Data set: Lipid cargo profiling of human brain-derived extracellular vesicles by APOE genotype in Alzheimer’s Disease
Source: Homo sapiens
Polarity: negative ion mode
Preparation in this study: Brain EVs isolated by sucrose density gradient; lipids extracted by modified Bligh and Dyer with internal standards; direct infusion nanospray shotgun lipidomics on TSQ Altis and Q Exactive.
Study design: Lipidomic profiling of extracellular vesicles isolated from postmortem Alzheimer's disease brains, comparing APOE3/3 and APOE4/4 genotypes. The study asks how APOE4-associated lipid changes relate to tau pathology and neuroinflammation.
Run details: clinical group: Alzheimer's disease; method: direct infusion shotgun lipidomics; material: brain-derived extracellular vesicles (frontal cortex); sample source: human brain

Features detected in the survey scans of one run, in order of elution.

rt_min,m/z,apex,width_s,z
1.35,580.326,1.3e5,4,1
1.35,728.563,1.3e5,3,-
1.35,769.504,1.3e5,3,-
1.35,858.626,1.3e5,3,-
1.35,627.477,1.3e5,4,-
1.35,738.504,1.3e5,4,2
1.35,604.516,1.3e5,3,-
1.35,772.523,1.2e5,3,-
1.35,821.632,1.2e5,4,-
1.35,862.610,1.2e5,3,-
1.35,777.567,1.1e5,4,-
1.35,849.662,1.1e5,4,-
1.35,737.496,1.1e5,4,-
1.35,745.560,1.0e5,3,-
1.35,973.786,1.0e5,3,-
1.35,930.636,9.8e4,7,-
1.35,856.538,9.8e4,3,-
1.35,717.528,9.6e4,3,-
1.35,754.539,9.5e4,4,-
1.35,800.509,9.5e4,7,-
1.35,780.570,9.3e4,3,-
1.35,814.526,8.7e4,3,1
1.35,880.499,8.7e4,4,-
1.35,660.555,8.4e4,3,-
1.35,782.532,8.2e4,3,-
1.35,949.531,8.1e4,3,-
1.35,846.623,8.0e4,3,1
1.35,798.531,7.9e4,3,-
1.35,807.503,7.9e4,3,-
1.35,701.997,7.9e4,11,-
1.35,740.524,7.7e4,14,-
1.35,592.362,7.6e4,3,-
1.35,901.547,7.6e4,3,1
1.35,659.540,7.5e4,4,-
1.35,594.380,7.5e4,3,-
1.35,740.483,7.4e4,4,2
1.35,756.519,7.3e4,3,-
1.35,772.552,7.2e4,4,-
1.35,821.518,7.2e4,4,-
1.35,881.521,7.2e4,4,-
1.35,882.514,7.1e4,4,-
1.35,687.480,7.0e4,3,-
1.35,872.843,6.9e4,4,-
1.35,752.561,6.8e4,5,-
1.35,890.603,6.7e4,6,-
1.35,828.578,6.2e4,3,-
1.35,741.992,6.2e4,3,-
1.35,677.493,6.2e4,5,-
1.35,751.530,6.1e4,15,-
1.35,832.609,5.7e4,3,-
1.35,805.543,5.7e4,2,-
1.35,763.527,5.4e4,4,-
1.35,657.505,5.3e4,15,-
1.35,556.305,5.3e4,6,-
1.35,830.630,4.8e4,3,-
1.35,986.938,4.8e4,7,-
1.35,888.852,4.8e4,6,-
1.35,729.545,4.5e4,5,-
1.35,644.559,4.5e4,16,-
1.35,682.508,4.4e4,7,-
1.36,791.543,1.1e5,3,-
1.36,821.536,5.6e4,6,-
1.36,581.373,5.2e4,6,-
1.36,940.831,3.4e4,7,-
1.37,623.530,4.5e4,6,-
1.40,578.276,7.3e4,10,-
1.40,860.675,4.7e4,6,-
1.40,560.592,4.3e4,2,-
1.41,809.554,9.0e4,4,-
1.41,822.634,5.5e4,4,-
1.41,809.533,4.8e4,4,-
1.41,846.505,4.0e4,5,-
1.41,741.472,3.9e4,4,-
1.41,866.520,3.6e4,4,-
1.42,764.559,9.2e4,14,-
1.42,847.663,6.1e4,7,-
1.42,912.462,4.9e4,4,-
1.42,652.480,4.9e4,5,-
1.42,919.839,3.1e4,4,-
1.46,596.358,9.8e4,14,-
1.46,769.572,6.4e4,27,-
1.46,769.519,6.2e4,14,-
1.46,850.666,5.7e4,9,-
1.46,835.647,4.4e4,3,-
1.46,826.560,3.8e4,4,-
1.46,747.499,1.7e5,10,-
1.46,803.564,1.6e5,7,-
1.46,580.326,1.3e5,8,-
1.46,791.558,1.3e5,10,-
1.46,848.653,1.2e5,15,-
1.46,674.485,1.1e5,8,-
1.46,772.552,1.0e5,5,1
1.46,700.501,1.0e5,8,-
1.46,636.352,1.0e5,10,-
1.46,822.530,9.5e4,11,-
1.46,558.284,8.6e4,5,-
1.46,558.333,8.3e4,7,-
1.46,837.585,7.2e4,9,-
1.46,828.538,6.5e4,14,-
1.46,911.566,6.1e4,9,-
1.46,594.380,6.1e4,8,-
1.46,889.583,5.6e4,16,-
1.46,562.588,5.4e4,15,-
1.46,845.538,5.0e4,17,-
1.46,880.611,4.8e4,6,-
1.46,799.533,4.4e4,4,-
1.47,772.522,1.3e5,8,-
1.47,619.417,1.2e5,9,-
1.47,556.318,1.1e5,10,-
1.47,769.504,1.1e5,10,-
1.47,737.997,1.1e5,5,-
1.47,723.480,1.1e5,8,-
1.47,594.342,8.1e4,11,-
1.47,700.989,8.0e4,6,2
1.47,781.537,7.9e4,10,-
1.47,850.523,7.7e4,7,-
1.47,609.951,7.6e4,5,-
1.47,631.509,7.3e4,7,-
1.47,801.512,7.1e4,9,-
1.47,558.594,6.5e4,3,-
1.47,886.942,6.1e4,6,-
1.47,729.564,5.9e4,9,-
1.47,734.500,5.2e4,13,-
1.47,741.489,5.2e4,7,-
1.47,736.990,5.2e4,6,-
1.47,762.508,5.1e4,8,-
1.47,965.562,5.0e4,8,-
1.47,971.945,4.8e4,8,-
1.47,740.483,4.4e4,3,-
1.47,668.379,4.3e4,7,-
1.47,606.378,4.2e4,8,-
1.47,591.404,4.2e4,7,-
1.47,743.504,3.8e4,10,-
1.48,592.950,6.9e4,5,-
1.48,756.556,3.8e4,5,-
1.49,892.932,1.1e5,6,-
1.49,968.946,1.0e5,7,-
1.49,934.944,9.0e4,5,-
1.49,859.536,8.1e4,7,-
1.49,592.363,7.4e4,10,-
1.49,768.958,7.2e4,10,-
1.49,832.645,7.2e4,15,1
1.49,796.515,6.7e4,10,-
1.49,642.947,6.7e4,7,-
1.49,560.591,6.6e4,7,-
1.49,746.510,6.3e4,14,-
1.49,792.938,6.2e4,6,-
1.49,599.529,6.2e4,4,-
1.49,795.520,6.1e4,7,-
1.49,821.536,5.6e4,4,-
1.49,819.553,5.4e4,7,-
1.49,856.499,5.3e4,9,-
1.49,837.624,5.2e4,6,-
1.49,556.305,4.8e4,6,-
1.49,842.935,4.8e4,4,-
1.49,728.481,4.6e4,5,-
1.49,570.466,4.5e4,6,-
1.49,842.550,4.3e4,11,-
1.49,822.634,4.2e4,7,-
1.50,659.551,1.6e5,6,-
1.50,725.477,1.5e5,6,-
1.50,749.534,1.4e5,10,-
1.50,804.541,1.4e5,4,-
1.50,743.544,1.4e5,10,-
1.50,723.982,1.1e5,7,-
1.50,736.487,1.0e5,6,-
1.50,877.629,1.0e5,10,-
1.50,764.523,1.0e5,10,-
1.50,826.491,1.0e5,6,1
1.50,850.649,1.0e5,9,-
1.50,654.561,9.6e4,14,1
1.50,910.555,9.5e4,10,-
1.50,834.566,9.2e4,7,-
1.50,779.581,8.7e4,10,-
1.50,763.570,7.5e4,7,-
1.50,898.510,7.4e4,7,-
1.50,810.566,7.3e4,11,-
1.50,670.592,6.7e4,7,-
1.50,729.545,6.1e4,4,-
1.50,722.514,5.9e4,6,-
1.50,859.629,5.8e4,19,-
1.50,661.547,5.3e4,5,-
1.50,809.533,4.7e4,3,-
1.50,682.508,3.9e4,5,-
1.50,920.946,3.7e4,7,-
1.52,827.521,4.9e4,3,-
1.52,808.565,4.5e4,7,-
1.53,910.466,4.4e4,4,-
1.53,741.472,3.5e4,3,-
1.53,694.957,3.3e4,6,-
1.53,743.488,7.8e4,10,-
1.53,763.511,4.0e4,4,-
1.53,811.569,3.8e4,4,-
1.54,775.534,1.3e5,7,-
1.54,919.839,4.6e4,5,-
1.58,745.523,4.3e4,6,-
1.60,728.562,1.1e5,5,-
1.60,764.559,9.6e4,7,-
1.60,700.989,8.5e4,5,2
1.60,559.954,8.0e4,7,-
